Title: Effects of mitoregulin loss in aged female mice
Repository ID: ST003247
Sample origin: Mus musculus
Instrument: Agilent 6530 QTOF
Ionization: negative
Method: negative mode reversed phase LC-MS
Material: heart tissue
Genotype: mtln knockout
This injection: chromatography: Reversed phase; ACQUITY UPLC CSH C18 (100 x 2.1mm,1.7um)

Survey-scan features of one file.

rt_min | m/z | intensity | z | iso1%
11.92 | 1472.0 | 3.2e2 | - | -
11.97 | 311.2 | 2.8e2 | - | -
12.02 | 443.2 | 5.2e2 | - | -
12.02 | 680.6 | 4.2e2 | - | -
12.02 | 748.7 | 4.1e2 | - | -
12.03 | 491.4 | 5.3e2 | - | -
12.03 | 776.5 | 3.8e2 | - | -
12.04 | 772.5 | 3.2e2 | - | -
12.05 | 1546.0 | 3.3e2 | 1 | 97
12.05 | 775.5 | 3.0e2 | - | -
12.07 | 722.7 | 4.9e2 | - | -
12.07 | 1395.9 | 3.3e2 | 1 | 96
12.14 | 735.5 | 2.6e2 | - | -
12.15 | 710.5 | 3.5e2 | - | -
12.17 | 711.0 | 3.1e2 | - | -
12.18 | 1156.8 | 4.4e2 | - | -
12.35 | 1520.0 | 3.6e2 | - | -
12.37 | 806.6 | 3.4e2 | - | -
12.40 | 1521.0 | 3.4e2 | - | -
12.41 | 887.5 | 3.4e2 | - | -
12.43 | 1524.0 | 5.2e2 | 1 | 112
12.45 | 874.6 | 3.0e2 | - | -
12.47 | 691.5 | 3.0e2 | - | -
12.50 | 775.5 | 3.1e2 | - | -
12.52 | 827.6 | 2.8e2 | - | -
12.53 | 846.8 | 2.7e2 | - | -
12.55 | 832.6 | 2.9e2 | - | -
12.58 | 586.3 | 2.5e2 | - | -
12.62 | 1456.0 | 3.5e2 | - | -
12.69 | 1498.0 | 3.4e2 | - | -
12.71 | 737.5 | 3.9e2 | - | -
12.72 | 738.0 | 3.5e2 | - | -
12.74 | 1499.0 | 2.8e2 | - | -
12.80 | 1502.0 | 3.7e2 | - | -
12.82 | 691.5 | 2.8e2 | - | -
12.84 | 887.5 | 2.8e2 | - | -
12.85 | 748.5 | 2.9e2 | - | -
12.90 | 805.6 | 2.2e2 | - | -
13.06 | 1165.4 | 4.4e2 | - | -
13.07 | 1165.9 | 3.4e2 | - | -
13.11 | 739.0 | 2.6e2 | - | -
13.13 | 763.5 | 3.5e2 | - | -
13.13 | 738.5 | 2.9e2 | - | -
13.22 | 1226.9 | 2.9e2 | - | -
13.27 | 805.6 | 2.8e2 | - | -
13.29 | 874.6 | 2.8e2 | - | -
13.29 | 748.5 | 2.7e2 | - | -
13.29 | 778.6 | 2.7e2 | - | -
13.29 | 775.6 | 2.7e2 | - | -
13.30 | 832.6 | 2.4e2 | - | -
13.32 | 830.6 | 3.7e2 | - | -
13.42 | 1454.0 | 4.3e2 | 1 | 87
13.51 | 130.0 | 5.2e2 | - | -
13.51 | 249.0 | 4.2e2 | - | -
13.55 | 378.3 | 4.1e2 | - | -
13.55 | 585.3 | 3.1e2 | - | -
13.56 | 103.0 | 3.1e2 | - | -
13.58 | 491.4 | 3.6e2 | - | -
13.58 | 379.3 | 3.1e2 | - | -
13.61 | 830.6 | 2.8e2 | - | -
13.61 | 874.6 | 2.3e2 | - | -
13.64 | 766.5 | 2.5e2 | - | -
13.68 | 930.9 | 3.9e2 | - | -
13.87 | 194.9 | 3.9e2 | - | -
13.96 | 763.5 | 3.7e2 | - | -
13.97 | 880.6 | 3.1e2 | - | -
14.00 | 175.0 | 3.8e2 | - | -
14.00 | 233.0 | 3.5e2 | - | -
14.00 | 316.9 | 2.6e2 | - | -
14.01 | 405.3 | 3.1e2 | - | -
14.03 | 585.3 | 3.1e2 | - | -
14.04 | 103.0 | 3.9e2 | - | -
14.06 | 379.3 | 3.7e2 | - | -
14.10 | 194.9 | 4.0e2 | - | -
14.19 | 958.9 | 5.3e2 | 1 | 83
14.22 | 380.7 | 2.6e2 | - | -
14.40 | 179.1 | 5.2e2 | - | -
14.40 | 491.4 | 3.3e2 | - | -
14.40 | 119.0 | 3.3e2 | - | -
14.41 | 249.0 | 4.6e2 | - | -
14.45 | 103.0 | 3.6e2 | - | -
14.48 | 194.9 | 3.6e2 | - | -
14.53 | 986.9 | 4.8e2 | - | -
14.57 | 827.6 | 4.3e2 | - | -
14.57 | 748.5 | 3.4e2 | - | -
14.58 | 932.9 | 4.3e2 | - | -
14.58 | 831.6 | 3.1e2 | - | -
14.58 | 262.9 | 2.8e2 | - | -
14.60 | 149.0 | 2.7e2 | - | -
14.67 | 1053.9 | 5.2e2 | - | -
14.71 | 876.6 | 4.0e2 | - | -
14.71 | 778.6 | 3.4e2 | - | -
14.71 | 834.6 | 3.0e2 | - | -
14.72 | 839.7 | 4.3e2 | 1 | 65
14.72 | 325.2 | 4.0e2 | - | -
14.72 | 805.6 | 3.2e2 | - | -
14.72 | 813.7 | 3.0e2 | - | -
14.72 | 149.0 | 2.9e2 | - | -
14.73 | 874.6 | 4.5e2 | 1 | 55
14.73 | 832.6 | 4.4e2 | - | -
